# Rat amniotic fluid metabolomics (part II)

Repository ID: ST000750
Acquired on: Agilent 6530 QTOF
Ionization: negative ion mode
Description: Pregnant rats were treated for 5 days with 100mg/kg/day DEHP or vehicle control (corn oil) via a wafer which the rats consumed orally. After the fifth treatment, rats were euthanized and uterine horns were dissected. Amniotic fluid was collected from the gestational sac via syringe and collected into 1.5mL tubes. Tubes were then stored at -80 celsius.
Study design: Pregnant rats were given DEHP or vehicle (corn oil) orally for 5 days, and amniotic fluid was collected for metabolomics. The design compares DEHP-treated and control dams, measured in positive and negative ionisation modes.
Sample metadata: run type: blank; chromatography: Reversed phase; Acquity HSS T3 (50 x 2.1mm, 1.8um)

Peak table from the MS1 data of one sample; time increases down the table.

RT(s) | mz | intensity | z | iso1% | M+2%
1210 | 499.293 | 9.0e3 | 1 | 36 | -
1211 | 604.325 | 4.0e3 | 1 | 40 | 22
1211 | 437.290 | 3.5e3 | 1 | 36 | -
1211 | 430.296 | 2.5e3 | 1 | 37 | -
1211 | 134.864 | 1.7e3 | - | - | -
1212 | 511.258 | 1.5e3 | - | - | -
1212 | 391.285 | 6.2e3 | 1 | 31 | -
1212 | 597.196 | 2.9e3 | 1 | 38 | -
1213 | 343.995 | 1.7e3 | - | - | -
1213 | 607.150 | 1.6e3 | - | - | -
1213 | 659.164 | 1.8e3 | 1 | 37 | -
1214 | 283.191 | 9.3e3 | 1 | 20 | -
1214 | 591.177 | 4.7e3 | 1 | 36 | -
1215 | 627.375 | 9.3e3 | 1 | 44 | 13
1216 | 195.139 | 8.4e3 | 1 | 14 | -
1216 | 295.190 | 4.5e3 | 1 | 19 | -
1216 | 281.139 | 8.4e3 | 1 | 13 | -
1216 | 313.238 | 6.9e3 | 1 | 22 | 7
1216 | 397.222 | 2.5e3 | 1 | 24 | -
1216 | 447.261 | 2.0e3 | - | - | -
1216 | 411.099 | 1.5e3 | - | - | -
1217 | 349.127 | 3.5e3 | 1 | 26 | -
1217 | 350.210 | 4.8e3 | - | - | -
1218 | 307.191 | 2.1e3 | 1 | 24 | 23
1218 | 271.192 | 1.8e3 | - | - | -
1219 | 205.841 | 1.5e3 | - | - | -
1219 | 481.281 | 3.4e3 | - | - | -
1220 | 290.912 | 3.3e3 | - | - | -
1220 | 332.905 | 4.9e3 | 1 | 20 | -
1220 | 288.915 | 2.6e3 | - | - | -
1220 | 604.324 | 2.5e3 | - | - | -
1220 | 292.909 | 1.7e3 | - | - | -
1221 | 334.902 | 6.4e3 | 1 | 16 | 52
1221 | 257.819 | 1.5e3 | - | - | -
1221 | 503.323 | 1.8e3 | 1 | 29 | -
1222 | 548.232 | 8.0e3 | 1 | 49 | 22
1222 | 508.260 | 4.0e3 | 1 | 34 | -
1222 | 134.892 | 3.6e3 | - | - | -
1222 | 574.250 | 2.0e3 | - | - | -
1222 | 506.266 | 9.3e3 | - | - | -
1222 | 578.264 | 8.4e3 | 1 | 35 | -
1222 | 484.284 | 8.1e3 | 1 | 38 | 35
1222 | 919.602 | 6.5e3 | 1 | 56 | 23
1222 | 584.282 | 5.0e3 | - | - | -
1222 | 568.238 | 2.3e3 | 1 | 42 | 46
1222 | 714.237 | 2.0e3 | 1 | 43 | -
1222 | 652.271 | 1.5e3 | 1 | 38 | -
1223 | 578.267 | 7.9e3 | 1 | 37 | -
1223 | 646.252 | 3.8e3 | 1 | 42 | 14
1223 | 547.228 | 1.5e3 | - | - | -
1224 | 265.851 | 1.8e3 | - | - | -
1224 | 255.823 | 1.5e3 | - | - | -
1224 | 585.321 | 2.9e3 | 1 | 36 | 14
1225 | 279.866 | 1.7e3 | - | - | -
1225 | 528.178 | 9.8e3 | 1 | 37 | 10
1225 | 528.259 | 4.9e3 | - | - | -
1226 | 405.229 | 2.7e3 | 1 | 29 | -
1226 | 265.177 | 1.5e3 | - | - | -
1226 | 608.344 | 6.7e3 | 1 | 35 | 13
1226 | 491.290 | 1.8e3 | 1 | 35 | -
1226 | 507.232 | 1.6e3 | - | - | -
1227 | 465.237 | 2.1e3 | - | - | -
1227 | 453.286 | 1.0e4 | 1 | 33 | 8
1227 | 443.257 | 6.0e3 | 1 | 32 | 39
1227 | 475.269 | 4.5e3 | 1 | 36 | -
1227 | 241.180 | 3.6e3 | - | - | -
1227 | 537.239 | 1.6e3 | 1 | 40 | -
1228 | 249.149 | 2.6e3 | - | - | -
1228 | 146.933 | 1.5e3 | - | - | -
1228 | 604.326 | 4.3e3 | 1 | 44 | -
1231 | 243.196 | 3.6e3 | 1 | 17 | -
1231 | 503.321 | 2.0e3 | 1 | 29 | -
1231 | 295.191 | 2.7e3 | - | - | -
1231 | 549.269 | 2.5e3 | 1 | 46 | -
1233 | 427.258 | 3.3e3 | - | - | -
1233 | 134.889 | 3.1e3 | - | - | -
1234 | 427.262 | 3.4e3 | 1 | 28 | 42
1234 | 521.243 | 1.6e3 | 1 | 42 | -
1234 | 459.275 | 4.9e3 | 1 | 39 | -
1234 | 298.944 | 1.6e3 | - | - | -
1235 | 377.267 | 1.7e3 | - | - | -
1237 | 166.924 | 1.9e3 | - | - | -
1237 | 136.892 | 1.6e3 | - | - | -
1237 | 510.257 | 1.6e3 | - | - | -
1237 | 625.360 | 6.8e3 | 1 | 38 | -
1238 | 493.281 | 1.5e3 | 1 | 30 | 34
1238 | 146.929 | 1.7e3 | - | - | -
1240 | 248.962 | 1.9e3 | - | - | -
1241 | 269.212 | 1.7e3 | - | - | -
1242 | 589.298 | 1.8e3 | 1 | 50 | -
1242 | 205.840 | 2.1e3 | - | - | -
1243 | 604.326 | 2.7e3 | 1 | 61 | -
1244 | 606.340 | 2.2e3 | 1 | 36 | -
1244 | 233.862 | 1.9e3 | - | - | -
1244 | 506.266 | 5.4e3 | 1 | 40 | 42
1244 | 578.265 | 5.0e3 | 1 | 37 | 12
1244 | 548.232 | 3.9e3 | - | - | -
1244 | 215.870 | 1.9e3 | - | - | -
1244 | 919.601 | 1.7e3 | 1 | 65 | -
1245 | 897.619 | 3.6e3 | 1 | 76 | 28
